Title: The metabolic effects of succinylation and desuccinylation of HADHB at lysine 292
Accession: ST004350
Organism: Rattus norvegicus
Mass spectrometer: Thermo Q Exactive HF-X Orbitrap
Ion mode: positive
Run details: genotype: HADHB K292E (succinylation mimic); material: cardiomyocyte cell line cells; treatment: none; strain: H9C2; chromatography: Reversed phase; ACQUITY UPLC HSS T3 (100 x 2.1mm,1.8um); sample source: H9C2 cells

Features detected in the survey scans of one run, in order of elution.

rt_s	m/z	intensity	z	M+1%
379	759.6342	2.2e6	-	-
379	212.2011	2.1e6	-	-
379	394.3153	1.8e6	-	-
379	676.5398	1.6e6	-	-
379	800.6091	1.3e6	-	-
379	151.0753	1.2e6	-	-
379	343.7868	1.1e6	-	-
379	483.3659	9.2e5	-	-
380	528.3087	4.7e6	1	30
380	339.2902	3.0e6	-	-
380	453.1878	2.9e6	-	-
380	738.5416	2.4e6	-	-
380	229.0862	2.4e6	-	-
380	387.1923	2.2e6	-	-
380	256.2994	1.9e6	-	-
380	413.1952	1.8e6	-	-
380	79.9902	1.6e6	-	-
380	328.3199	1.3e6	-	-
380	112.8959	1.3e6	-	-
380	371.3273	1.1e6	-	-
380	201.1483	1.1e6	-	-
381	448.2312	8.8e6	-	-
381	195.1378	3.9e6	-	-
381	811.6788	3.8e6	1	36
381	279.1229	3.2e6	-	-
381	426.2604	2.9e6	-	-
381	242.2842	2.6e6	-	-
381	723.5183	2.4e6	-	-
381	313.3222	2.2e6	-	-
381	120.9663	1.5e6	-	-
381	295.2605	1.0e6	-	-
381	481.3133	9.7e5	-	-
382	251.1461	4.7e6	-	-
382	438.3492	2.4e6	-	-
382	719.5354	2.4e6	-	-
382	146.0965	1.6e6	-	-
382	264.2684	1.4e6	-	-
382	601.3361	1.1e6	-	-
382	161.0597	3.2e6	-	-
382	359.2589	2.6e6	-	-
382	490.2904	2.0e6	-	-
382	146.0187	2.0e6	-	-
382	219.1380	1.8e6	-	-
382	803.6209	1.6e6	-	-
382	77.5422	1.4e6	-	-
382	487.2978	1.2e6	-	-
383	531.2739	9.9e6	-	-
383	714.4956	5.8e6	-	-
383	338.1962	5.6e6	1	18
383	117.0702	4.7e6	-	-
383	132.0811	3.0e6	-	-
383	274.1450	2.8e6	-	-
383	482.3632	2.4e6	-	-
383	104.0625	1.4e6	-	-
383	96.9222	1.3e6	-	-
384	372.3150	1.0e7	1	28
384	107.0857	9.9e6	-	-
384	453.1649	9.0e6	1	27
384	105.0703	6.5e6	-	-
384	492.3069	6.4e6	-	-
384	299.1491	5.8e6	-	-
384	397.2012	3.7e6	-	-
384	103.8003	3.2e6	-	-
384	103.8047	2.3e6	-	-
384	473.2644	1.7e6	-	-
384	103.0546	1.6e6	-	-
385	118.0653	8.3e6	-	-
385	846.4442	8.0e6	1	58
385	164.0789	6.3e6	-	-
385	115.0544	6.2e6	-	-
385	214.2532	5.7e6	-	-
385	272.2947	4.5e6	-	-
385	420.3413	2.4e6	-	-
385	764.5236	2.3e6	-	-
385	295.1186	2.1e6	-	-
385	106.0655	1.9e6	-	-
385	95.0608	1.6e6	-	-
385	527.3197	1.6e6	-	-
385	771.5727	1.6e6	-	-
385	755.5378	1.4e6	-	-
385	111.0442	1.3e6	-	-
385	83.0498	1.1e6	-	-
385	744.5566	8.2e6	-	-
385	256.2266	6.6e6	-	-
385	524.3015	5.9e6	1	30
385	794.6000	5.3e6	-	-
385	719.5976	5.0e6	-	-
385	151.0322	3.8e6	-	-
385	728.5605	2.9e6	-	-
385	267.1584	2.6e6	-	-
385	550.2643	2.6e6	-	-
385	358.3681	2.2e6	-	-
385	115.0868	2.2e6	-	-
385	198.1850	1.9e6	-	-
385	676.5304	1.8e6	-	-
385	357.2605	1.6e6	-	-
385	761.6723	1.6e6	-	-
385	101.0713	1.6e6	-	-
385	129.0545	1.4e6	-	-
385	313.2738	1.3e6	-	-
385	93.0704	1.2e6	-	-
385	638.1677	1.1e6	-	-
385	78.3976	1.1e6	-	-
386	748.5242	1.0e7	-	-
386	186.1848	7.8e6	-	-
386	794.6110	7.4e6	-	-
386	796.5990	3.2e6	-	-
386	754.5685	3.1e6	-	-
386	793.5913	3.0e6	-	-
386	221.1540	2.8e6	-	-
386	723.5092	2.8e6	-	-
386	288.2531	2.1e6	-	-
386	249.2322	2.1e6	-	-
386	235.1059	1.7e6	-	-
386	394.3159	1.6e6	-	-
386	540.5362	1.5e6	-	-
386	640.1626	1.5e6	-	-
386	730.6014	1.5e6	-	-
386	703.6523	1.5e6	-	-
386	165.0912	1.3e6	-	-
387	747.5665	8.2e6	-	-
387	234.1133	6.8e6	-	-
387	268.2274	5.5e6	-	-
387	125.0961	5.5e6	-	-
387	121.1014	4.4e6	-	-
387	149.1324	4.0e6	-	-
387	291.2426	4.0e6	-	-
387	208.2062	4.0e6	-	-
387	335.2782	3.8e6	-	-
387	480.3066	3.7e6	-	-
387	779.5720	2.7e6	-	-
387	740.5165	1.9e6	-	-
387	151.1483	1.9e6	-	-
387	526.3785	1.8e6	-	-
387	230.2116	1.7e6	-	-
387	311.2580	1.6e6	-	-
387	285.0933	1.4e6	-	-
387	113.0964	1.2e6	-	-
387	120.0811	1.2e6	-	-
387	285.2038	1.1e7	-	-
387	726.5390	7.1e6	-	-
387	151.0968	3.5e6	-	-
387	279.2317	2.9e6	-	-
387	803.6330	2.8e6	-	-
387	538.4445	2.6e6	-	-
387	846.6545	2.4e6	-	-
387	522.3569	2.4e6	-	-
387	270.2789	2.4e6	-	-
387	353.2471	2.2e6	-	-
387	123.0680	2.2e6	-	-
387	183.1341	9.2e5	-	-
388	297.2422	9.0e6	1	22
388	753.5587	8.5e6	-	-
388	719.5873	5.6e6	-	-
388	355.0704	3.0e6	-	-
388	343.2861	2.6e6	-	-
388	424.3284	2.5e6	-	-
388	452.3122	1.8e6	-	-
388	89.0602	1.4e6	-	-
388	80.9484	1.2e6	-	-
389	525.3750	9.7e6	-	-
389	811.6656	3.3e6	-	-
389	417.2822	3.3e6	-	-
389	284.2947	3.1e6	-	-
389	692.5153	2.4e6	-	-
389	389.2288	2.0e6	-	-
389	395.3003	2.0e6	-	-
389	125.0000	1.3e6	-	-
389	167.1430	1.0e6	-	-
390	745.5496	4.3e6	-	-
390	518.3244	4.2e6	1	40
390	770.5729	3.7e6	-	-
390	256.2637	3.3e6	-	-
390	345.2040	2.8e6	-	-
390	203.1797	1.9e6	-	-
390	454.3288	1.6e6	-	-
390	459.2721	1.4e6	-	-
390	236.1640	1.4e6	-	-
390	719.5251	1.3e6	-	-
390	410.2663	1.2e6	-	-
390	81.5072	1.2e6	-	-
390	452.2777	8.5e6	1	21
390	802.6212	7.1e6	1	45
390	304.2992	6.9e6	1	33
390	468.3461	6.6e6	1	32
390	191.1064	6.5e6	-	-
390	215.1060	6.2e6	-	-
390	219.1746	5.5e6	-	-
390	195.1234	4.4e6	-	-
390	456.3523	3.8e6	-	-
390	500.3783	2.3e6	-	-
390	257.0995	2.3e6	-	-
390	129.1276	1.9e6	-	-
390	119.0901	1.4e6	-	-
390	87.6221	1.1e6	-	-
390	336.2815	1.1e6	-	-
391	398.3265	8.4e6	1	27
391	237.1844	4.3e6	-	-
391	203.0706	3.7e6	-	-
391	396.3315	3.3e6	-	-
391	795.5997	3.2e6	-	-
391	227.0637	3.0e6	-	-
391	707.5962	2.9e6	-	-
391	317.1894	2.6e6	-	-
391	374.2596	2.5e6	-	-
391	226.2176	1.9e6	-	-
391	202.9697	1.1e6	-	-
391	153.0771	9.9e5	-	-
392	748.5127	8.4e6	-	-
392	774.5377	3.2e6	-	-
392	516.3031	2.9e6	-	-
392	838.6197	1.7e6	-	-
392	123.5781	1.6e6	-	-
392	237.1119	1.4e6	-	-
392	88.0398	1.2e6	-	-
393	733.6210	3.4e6	-	-
393	227.2007	3.1e6	-	-
393	692.5251	3.0e6	-	-
393	327.3375	1.8e6	-	-
393	221.1897	1.7e6	-	-
393	370.2236	1.6e6	-	-
393	123.5827	1.4e6	-	-
393	227.1259	9.7e5	-	-
393	690.5564	5.4e6	-	-
393	318.1919	2.2e6	-	-
393	429.1907	2.1e6	-	-
393	280.1632	1.2e6	-	-
394	508.3735	3.0e6	-	-
394	442.3363	2.9e6	-	-
394	723.5197	2.5e6	-	-
394	354.2845	2.1e6	-	-
394	127.1233	1.2e6	-	-
395	793.6500	9.5e6	-	-
395	94.0658	7.3e6	-	-
395	343.2921	6.6e6	-	-
395	437.3206	3.3e6	-	-
395	837.6170	3.2e6	-	-
395	183.1745	1.4e6	-	-
395	757.6266	1.3e6	-	-
396	389.3437	1.0e7	1	23
396	748.5215	9.2e6	-	-
396	385.2733	6.3e6	1	27
396	778.5725	6.2e6	1	30
396	380.3182	6.0e6	-	-
396	386.3272	3.9e6	-	-
396	770.5959	3.8e6	-	-
396	339.3378	3.5e6	-	-
396	508.3795	2.9e6	-	-
396	572.3363	2.5e6	-	-
396	231.1379	2.5e6	-	-
396	269.1756	2.0e6	-	-
396	90.3240	1.8e6	-	-
396	786.6886	1.5e6	-	-
396	773.5871	4.5e6	-	-
396	803.6334	3.1e6	-	-
396	691.5479	2.6e6	-	-
396	195.1379	2.5e6	-	-
396	161.1326	1.5e6	-	-
396	190.1500	1.4e6	-	-
396	183.1422	1.4e6	-	-
396	337.2737	1.3e6	-	-
396	86.9505	1.1e6	-	-
396	86.0608	1.0e6	-	-
397	252.1588	5.4e6	-	-
397	147.0804	4.7e6	-	-
397	209.1534	3.2e6	-	-
397	804.5510	1.4e6	-	-
397	741.5668	1.3e6	-	-
398	704.5248	8.6e6	1	43
398	719.5869	8.5e6	-	-
398	460.3610	4.7e6	-	-
398	834.6710	2.7e6	-	-
398	271.3191	2.5e6	-	-
398	84.5107	2.5e6	-	-
398	201.1637	2.3e6	-	-
398	78.5028	2.0e6	-	-
398	125.5751	1.5e6	-	-
398	87.4012	1.5e6	-	-
398	674.5137	1.4e6	-	-
398	413.2874	1.4e6	-	-
398	84.3980	1.2e6	-	-
399	238.0353	7.7e6	-	-
399	327.2969	6.2e6	1	34
399	374.3643	5.9e6	1	32
399	461.3693	5.7e6	1	44
399	742.5783	5.0e6	-	-
399	84.5074	5.0e6	-	-
399	344.3020	4.4e6	-	-
399	745.5609	4.0e6	-	-
399	338.3413	3.9e6	-	-
399	874.6907	3.5e6	-	-
399	437.3462	3.1e6	-	-
399	939.6369	2.6e6	-	-
399	798.5945	2.5e6	-	-
399	84.2838	2.5e6	-	-
399	105.0827	2.4e6	-	-
399	84.6191	2.4e6	-	-
399	820.6134	2.4e6	-	-
399	818.5983	2.3e6	-	-
399	484.2822	2.2e6	-	-
399	105.0868	2.0e6	-	-
399	78.2850	1.9e6	-	-
399	416.3169	1.9e6	-	-
399	797.5900	1.8e6	-	-
399	136.0873	1.8e6	-	-
399	313.2361	1.7e6	-	-
399	175.8898	1.6e6	-	-
399	248.0593	1.6e6	-	-
399	125.5705	1.5e6	-	-
399	84.3954	1.4e6	-	-
399	480.3455	1.2e6	-	-
399	794.6046	1.0e7	1	50
399	792.5900	1.0e7	-	-
399	716.5646	9.9e6	-	-
399	717.5920	9.9e6	-	-
399	744.5893	9.8e6	1	38
399	834.5950	9.6e6	1	53
399	772.5812	9.4e6	-	-
399	297.0822	8.8e6	-	-
399	689.5620	8.1e6	-	-
399	806.5637	7.8e6	1	73
399	836.6164	6.8e6	-	-
399	387.2902	6.8e6	1	26
399	656.5281	6.4e6	1	38
399	721.5598	6.1e6	-	-
399	722.5045	5.0e6	-	-
399	678.5081	4.8e6	-	-
399	81.3930	4.3e6	-	-
399	78.1734	4.2e6	-	-
399	832.5781	3.7e6	1	41
399	566.3209	3.5e6	-	-
399	692.5642	3.3e6	-	-
399	692.5153	3.2e6	-	-
399	181.1223	3.1e6	-	-
399	298.0830	3.0e6	-	-
399	418.3277	3.0e6	-	-
399	224.0639	2.5e6	-	-
399	120.1021	2.4e6	-	-
399	564.2793	2.3e6	-	-
399	136.0817	2.3e6	-	-
399	81.3961	2.3e6	-	-
399	314.2688	2.1e6	-	-
399	436.2816	2.1e6	-	-
399	273.1703	2.0e6	-	-
399	455.3789	2.0e6	-	-
399	540.5362	1.8e6	-	-
399	322.0777	1.8e6	-	-
399	78.5051	1.8e6	-	-
399	130.0868	1.7e6	-	-
399	130.0820	1.6e6	-	-
399	84.6220	1.5e6	-	-
399	87.5100	1.4e6	-	-
399	78.2872	1.4e6	-	-
399	109.5858	1.4e6	-	-
399	87.1744	1.1e6	-	-
399	81.6197	1.1e6	-	-
399	105.3377	1.1e6	-	-
400	701.5619	7.9e6	-	-
400	702.5522	7.0e6	-	-
400	769.5976	6.4e6	-	-
400	729.5896	6.4e6	-	-
400	749.5292	5.2e6	-	-
400	781.5619	3.6e6	-	-
400	133.1015	3.1e6	-	-
400	800.6091	2.6e6	-	-
400	790.5519	2.5e6	-	-
400	81.5048	2.1e6	-	-
400	87.3983	2.1e6	-	-
400	838.6327	2.0e6	-	-
400	190.1414	1.8e6	-	-
400	97.4093	1.6e6	-	-
400	183.1342	1.4e6	-	-
400	190.3925	1.2e6	-	-
401	748.5933	7.1e6	1	24
401	780.5471	6.2e6	1	36
401	675.5413	5.1e6	1	57
401	796.5847	3.9e6	-	-
401	727.5478	3.4e6	-	-
401	127.1117	3.2e6	-	-
401	189.1637	2.5e6	-	-
401	311.2198	2.0e6	-	-
401	264.0907	1.8e6	-	-
402	725.5272	9.5e6	-	-
402	776.5506	7.3e6	-	-
402	718.5316	6.5e6	-	-
402	306.2637	5.9e6	-	-
402	777.5654	3.5e6	-	-
402	373.2969	3.1e6	-	-
402	228.2688	3.1e6	-	-
402	385.3425	2.6e6	-	-
402	466.2933	2.4e6	-	-
402	84.2867	2.0e6	-	-
402	786.5110	1.8e6	-	-
402	761.6723	1.7e6	-	-
402	149.0963	1.5e6	-	-
402	161.0963	1.5e6	-	-
402	270.3148	9.7e6	-	-
402	289.2377	7.1e6	-	-
402	613.5089	4.4e6	-	-
402	482.3657	3.9e6	-	-
